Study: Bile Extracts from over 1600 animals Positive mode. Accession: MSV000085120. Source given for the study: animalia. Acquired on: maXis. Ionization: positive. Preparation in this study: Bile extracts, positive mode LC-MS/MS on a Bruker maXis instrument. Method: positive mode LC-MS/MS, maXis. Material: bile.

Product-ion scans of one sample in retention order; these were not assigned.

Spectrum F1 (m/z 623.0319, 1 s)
mzs: [289.945,331.954,351.959,393.967,413.977,415.971,455.986,457.987,475.993,477.990,540.005,541.011,558.018,623.033]
intensities: [84,100,95,235,146,150,167,76,223,344,1000,108,375,891]

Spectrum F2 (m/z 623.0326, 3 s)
mzs: [289.941,331.954,351.955,393.968,413.978,415.971,455.987,475.993,477.989,478.989,540.004,541.008,558.016,623.032]
intensities: [85,167,81,225,151,160,198,228,415,72,1000,109,319,928]

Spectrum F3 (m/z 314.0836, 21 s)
mzs: [136.068,137.051,152.040,164.076,182.088,184.074,224.052,252.084,278.060,296.072,297.074,312.113,312.134,314.084]
intensities: [45,84,46,57,67,283,225,48,102,892,98,78,73,1000]

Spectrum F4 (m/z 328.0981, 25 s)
mzs: [104.107,137.053,152.084,153.071,165.024,184.075,184.099,186.097,238.069,292.074,296.075,296.124,326.165,328.098]
intensities: [114,106,80,82,81,232,80,94,229,100,134,110,83,1000]

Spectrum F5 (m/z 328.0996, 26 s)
mzs: [152.062,153.045,166.051,182.004,184.069,185.045,187.058,238.069,268.082,283.094,310.092,326.129,326.159,328.098]
intensities: [163,126,113,108,137,124,96,450,87,85,140,119,80,1000]

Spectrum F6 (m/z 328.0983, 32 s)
mzs: [166.045,167.050,182.018,184.073,185.040,198.085,233.032,238.068,239.056,264.128,268.073,292.080,326.170,328.098]
intensities: [88,34,35,99,138,35,46,264,39,35,42,42,35,1000]

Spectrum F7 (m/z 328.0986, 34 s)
mzs: [144.072,153.043,166.049,184.075,185.041,185.078,187.046,233.031,238.070,239.074,250.115,268.085,310.081,328.099]
intensities: [31,33,68,171,175,46,48,49,373,31,36,82,49,1000]

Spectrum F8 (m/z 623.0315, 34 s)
mzs: [289.939,328.094,331.953,351.955,393.971,413.976,415.974,455.989,475.987,477.990,540.006,541.007,558.016,623.030]
intensities: [88,83,139,74,199,148,141,247,241,376,1000,165,354,924]

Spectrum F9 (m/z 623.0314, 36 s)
mzs: [289.943,331.952,351.957,393.970,413.973,415.972,455.985,457.977,475.991,477.987,540.005,541.006,558.016,623.030]
intensities: [77,134,80,271,133,140,230,84,224,419,956,149,350,1000]

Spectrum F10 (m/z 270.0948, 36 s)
mzs: [121.069,135.063,136.061,136.100,137.048,138.040,167.045,178.097,184.072,206.057,210.081,210.102,254.137,268.161]
intensities: [93,111,87,88,1000,105,76,96,93,81,75,75,98,80]

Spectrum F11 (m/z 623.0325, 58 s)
mzs: [289.943,331.952,351.956,393.970,413.978,415.972,455.988,457.987,475.993,477.988,540.005,541.012,558.017,623.032]
intensities: [70,119,74,242,159,159,192,68,232,384,1000,117,330,877]

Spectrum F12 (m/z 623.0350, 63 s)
mzs: [331.956,351.962,373.966,393.970,413.973,415.971,455.988,457.982,475.994,477.991,540.006,541.010,558.019,623.034]
intensities: [157,93,69,240,153,131,231,78,207,406,1000,105,323,858]

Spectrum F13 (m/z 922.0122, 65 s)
mzs: [303.018,621.989,790.000,922.010]
intensities: [56,60,87,1000]

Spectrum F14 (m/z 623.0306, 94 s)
mzs: [331.952,351.957,373.968,393.969,413.975,415.972,455.989,457.984,475.992,477.989,540.005,541.006,558.015,623.033]
intensities: [129,84,75,264,171,167,199,81,237,428,1000,108,332,982]

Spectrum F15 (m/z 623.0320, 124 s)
mzs: [289.942,331.951,351.963,393.968,413.977,415.971,455.986,457.979,475.991,477.990,540.004,541.007,558.015,623.033]
intensities: [62,135,79,254,142,140,216,69,219,440,1000,123,359,943]

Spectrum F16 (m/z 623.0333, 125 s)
mzs: [125.993,289.944,331.953,351.958,393.970,413.976,415.968,455.989,475.991,477.989,540.007,541.008,558.017,623.033]
intensities: [68,75,179,115,269,165,139,252,228,413,1000,135,355,982]

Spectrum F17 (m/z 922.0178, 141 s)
mzs: [104.096,305.001,381.113,437.088,630.194,630.524,922.015]
intensities: [75,65,61,60,56,62,1000]

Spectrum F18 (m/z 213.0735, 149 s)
mzs: [108.053,128.080,129.044,137.094,140.046,140.065,140.146,150.067,154.091,154.134,167.050,185.073,186.073,195.061]
intensities: [60,59,66,56,86,90,58,61,73,59,87,1000,105,58]

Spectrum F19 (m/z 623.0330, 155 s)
mzs: [289.942,331.951,351.959,393.969,413.972,415.973,455.985,475.995,477.989,478.990,540.006,541.012,558.016,623.032]
intensities: [69,133,113,241,142,158,263,239,377,62,1000,137,342,943]

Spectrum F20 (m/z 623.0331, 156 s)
mzs: [289.943,331.954,351.962,393.972,413.978,415.971,455.985,457.983,475.993,477.989,540.007,541.012,558.019,623.033]
intensities: [89,144,110,275,154,137,222,89,254,400,1000,119,366,991]

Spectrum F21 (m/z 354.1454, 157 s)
mzs: [109.060,137.043,151.078,162.083,163.085,184.079,190.072,208.101,222.098,223.102,236.100,256.061,292.133,352.173]
intensities: [53,145,86,442,69,73,63,61,1000,117,66,68,59,100]

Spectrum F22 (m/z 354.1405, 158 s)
mzs: [111.046,137.048,153.044,157.070,162.081,163.078,184.078,218.086,222.098,228.078,247.143,264.144,301.119,311.156]
intensities: [49,178,63,52,706,98,85,76,1000,51,52,59,53,51]

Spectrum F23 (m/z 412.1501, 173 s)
mzs: [95.089,122.063,136.065,184.074,188.059,189.065,206.070,220.083,248.072,280.106,281.102,322.137,410.190,412.156]
intensities: [38,46,127,50,484,44,98,342,82,1000,99,42,37,54]

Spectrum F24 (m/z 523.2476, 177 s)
mzs: [129.073,137.048,184.066,249.065,258.125,279.118,283.117,337.110,352.215,354.240,355.236,398.239,521.217,523.246]
intensities: [82,136,135,79,151,84,105,85,113,1000,167,133,145,336]

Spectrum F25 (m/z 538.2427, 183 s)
mzs: [104.109,150.129,171.073,184.076,231.117,258.114,267.141,297.133,323.211,384.237,385.249,464.176,536.309,538.244]
intensities: [231,106,93,96,107,102,90,190,101,1000,161,205,88,534]

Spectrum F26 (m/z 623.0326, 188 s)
mzs: [289.944,331.953,351.960,393.971,413.979,415.972,455.987,457.979,475.995,477.989,540.007,541.008,558.016,623.029]
intensities: [78,108,99,243,152,157,176,61,189,413,1000,111,301,824]

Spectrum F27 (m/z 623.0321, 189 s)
mzs: [289.939,291.942,331.952,351.961,393.969,413.976,415.972,455.986,475.992,477.989,540.007,541.007,558.018,623.033]
intensities: [93,76,163,78,200,175,143,197,270,452,997,125,311,1000]

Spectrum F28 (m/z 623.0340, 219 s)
mzs: [289.943,331.953,351.958,393.971,413.977,415.974,455.988,457.984,475.993,477.990,540.006,541.004,558.016,623.031]
intensities: [68,127,89,245,146,143,209,76,254,415,1000,99,292,937]

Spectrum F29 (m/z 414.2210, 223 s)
mzs: [105.068,137.042,137.056,165.057,177.089,184.076,184.105,201.097,210.186,242.211,243.218,263.077,354.162,412.223]
intensities: [169,128,127,127,125,145,108,110,159,1000,135,154,104,135]

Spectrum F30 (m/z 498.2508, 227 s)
mzs: [126.022,137.050,157.106,184.076,209.134,210.136,213.131,227.148,319.202,337.215,355.220,463.226,496.229,498.257]
intensities: [280,211,256,172,1000,165,140,235,468,431,276,252,220,148]

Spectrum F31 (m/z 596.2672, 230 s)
mzs: [126.024,184.075,208.064,213.165,227.142,236.062,237.063,238.070,319.241,337.252,338.259,462.265,463.270,464.267]
intensities: [204,170,192,149,162,90,74,78,217,450,167,1000,261,128]

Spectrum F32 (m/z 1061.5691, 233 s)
mzs: [335.242,460.248,478.258,479.266,494.261,496.274,497.277,512.267,513.267,514.282,515.285,530.276,531.282,532.275]
intensities: [116,414,505,145,208,450,136,575,122,271,113,1000,256,165]

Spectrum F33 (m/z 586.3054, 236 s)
mzs: [126.025,184.076,199.154,208.065,227.140,253.159,293.192,299.146,317.222,335.233,336.240,353.248,460.254,478.250]
intensities: [229,183,164,228,272,348,174,212,339,1000,177,381,516,240]

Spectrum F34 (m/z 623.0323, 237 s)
mzs: [289.943,331.954,351.963,393.970,413.977,415.971,455.989,457.982,475.992,477.989,540.006,541.010,558.016,623.033]
intensities: [82,114,104,203,138,144,178,63,219,392,974,117,309,1000]

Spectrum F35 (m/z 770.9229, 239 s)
mzs: [335.233,336.239,353.247,460.250,461.252,478.260,479.267,480.259,496.271,497.276,498.270,514.281,515.283,516.287]
intensities: [207,58,137,286,74,586,209,62,1000,322,95,462,148,47]

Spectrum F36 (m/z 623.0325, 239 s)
mzs: [289.943,331.954,351.960,393.970,413.977,415.974,455.988,457.982,475.994,477.988,540.006,541.010,558.016,623.031]
intensities: [67,134,103,221,138,159,198,71,237,399,1000,127,349,977]

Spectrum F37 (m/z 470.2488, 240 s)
mzs: [102.088,104.107,125.001,135.087,137.051,184.075,185.076,199.132,208.105,243.110,433.217,468.209,468.262,468.307]
intensities: [44,161,38,45,59,1000,95,47,43,44,53,50,58,38]

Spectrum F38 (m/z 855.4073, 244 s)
mzs: [184.071,227.178,337.250,358.127,460.246,462.268,463.265,464.265,478.256,480.277,481.283,498.286,499.296,855.414]
intensities: [177,67,309,90,85,1000,179,100,148,313,75,112,81,252]

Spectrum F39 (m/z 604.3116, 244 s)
mzs: [126.024,184.075,208.066,209.135,211.150,213.161,227.145,319.243,335.243,337.253,460.247,462.261,463.270,464.267]
intensities: [236,316,297,239,295,271,383,193,285,547,217,1000,336,194]

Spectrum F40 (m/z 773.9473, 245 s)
mzs: [319.242,337.250,338.255,462.265,463.269,464.267,480.275,481.279,482.277,498.286,499.290,500.289,516.296,517.300]
intensities: [30,158,43,1000,300,87,417,127,40,288,85,26,103,31]

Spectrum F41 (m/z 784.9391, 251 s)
mzs: [337.251,413.263,462.266,463.269,464.267,480.278,481.281,498.287,502.262,516.298,520.272,538.281,539.281,540.283]
intensities: [175,66,1000,317,89,373,110,232,82,82,141,696,204,68]

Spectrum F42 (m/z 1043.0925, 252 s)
mzs: [462.266,463.267,480.277,481.277,498.288,499.289,500.286,516.298,517.300,538.279,539.283,1031.595,1032.601,1033.609]
intensities: [904,194,769,203,1000,264,88,503,166,884,229,433,254,131]

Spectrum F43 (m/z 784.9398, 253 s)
mzs: [337.253,338.256,462.265,463.270,464.269,480.277,481.282,498.287,502.256,516.298,520.269,538.280,539.282,540.282]
intensities: [167,59,1000,258,74,370,112,216,100,67,142,663,201,63]

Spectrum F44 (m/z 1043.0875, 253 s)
mzs: [462.266,463.269,464.264,480.275,481.278,498.287,499.290,516.299,517.302,538.281,539.286,1031.598,1032.603,1033.594]
intensities: [878,270,101,947,255,1000,256,536,142,881,311,348,271,127]

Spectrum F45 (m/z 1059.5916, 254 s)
mzs: [337.253,338.256,462.267,463.267,464.273,480.276,481.280,482.267,498.286,499.295,516.294,538.282,539.281,540.284]
intensities: [128,53,1000,284,72,438,159,43,229,67,62,128,46,28]

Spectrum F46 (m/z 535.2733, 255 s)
mzs: [148.005,319.236,337.251,395.254,413.266,462.267,463.268,464.268,480.272,484.244,500.214,502.261,518.219,520.270]
intensities: [337,102,447,179,242,1000,315,90,100,392,127,288,113,205]

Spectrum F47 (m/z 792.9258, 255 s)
mzs: [337.250,338.255,462.269,463.268,464.262,480.276,481.273,482.279,498.289,499.299,500.212,538.276,539.281,554.249]
intensities: [190,61,1000,277,151,300,70,49,162,52,58,115,46,44]

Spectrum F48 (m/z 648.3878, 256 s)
mzs: [104.110,105.114,125.003,184.074,185.075,209.130,258.111,319.249,337.250,462.265,463.260,630.373,631.371,648.386]
intensities: [335,32,26,1000,63,21,60,21,83,82,36,122,42,927]

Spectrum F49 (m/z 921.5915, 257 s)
mzs: [337.251,338.259,353.244,388.285,406.299,462.265,463.271,464.264,480.276,481.282,498.287,499.284,516.304,538.282]
intensities: [218,67,33,43,128,1000,354,61,341,124,169,42,51,36]

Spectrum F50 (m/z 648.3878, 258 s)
mzs: [104.109,126.024,137.051,184.075,185.080,208.063,227.141,258.111,319.242,337.251,462.265,463.269,630.382,648.385]
intensities: [371,80,43,1000,47,102,46,104,51,87,206,52,121,903]

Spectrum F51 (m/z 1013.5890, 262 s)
mzs: [208.064,258.113,337.252,338.255,462.268,463.271,464.260,480.193,480.278,481.283,498.280,499.287,516.291,554.252]
intensities: [35,39,234,66,1000,245,63,39,398,80,175,38,40,35]

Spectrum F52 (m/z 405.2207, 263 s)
mzs: [105.077,123.054,129.070,135.082,149.098,151.082,159.110,187.105,199.152,217.096,225.131,236.127,403.156,403.208]
intensities: [933,649,897,723,705,642,576,871,801,579,679,738,605,1000]

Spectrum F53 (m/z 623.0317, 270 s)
mzs: [331.953,351.958,393.971,413.976,415.972,455.986,475.993,477.988,536.233,540.006,541.004,554.241,558.016,623.030]
intensities: [109,93,261,140,137,201,223,414,73,1000,105,87,352,953]

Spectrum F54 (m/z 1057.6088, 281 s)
mzs: [337.252,338.256,462.267,463.271,464.277,465.280,480.278,481.278,498.284,522.287,523.293,540.297,541.299,558.307]
intensities: [164,32,1000,286,191,48,86,28,48,211,67,130,43,93]

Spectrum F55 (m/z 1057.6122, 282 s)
mzs: [319.243,337.252,338.255,462.265,463.271,464.277,465.263,480.280,498.283,522.288,523.291,540.297,541.304,558.307]
intensities: [39,152,53,1000,305,227,44,126,61,207,53,93,48,65]

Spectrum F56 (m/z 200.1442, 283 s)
mzs: [103.052,143.070,147.071,157.090,158.098,170.099,171.105,172.078,172.112,173.110,175.063,184.115,200.144]
intensities: [22,60,24,116,50,1000,388,28,75,21,62,54,959]

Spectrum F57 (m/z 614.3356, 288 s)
mzs: [126.027,184.074,208.058,209.136,213.166,227.141,241.151,337.255,338.245,352.152,462.263,463.263,571.274,589.271]
intensities: [235,355,188,231,222,318,175,652,160,192,1000,293,170,170]

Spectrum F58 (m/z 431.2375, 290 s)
mzs: [105.075,117.076,123.057,137.047,147.085,155.087,161.092,166.091,199.151,211.147,315.152,429.221,429.268,431.240]
intensities: [69,64,96,147,75,62,65,56,63,71,54,209,97,1000]

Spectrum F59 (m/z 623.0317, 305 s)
mzs: [289.942,321.166,331.954,351.959,393.966,413.977,415.968,455.990,475.996,477.985,540.006,541.007,558.017,623.032]
intensities: [77,115,135,95,228,132,142,218,188,374,964,120,330,1000]

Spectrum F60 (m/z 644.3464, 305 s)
mzs: [126.024,199.148,208.065,209.135,213.165,227.144,227.178,319.241,321.167,337.250,338.254,462.265,463.266,464.272]
intensities: [243,130,250,198,139,412,84,323,84,667,163,1000,336,84]
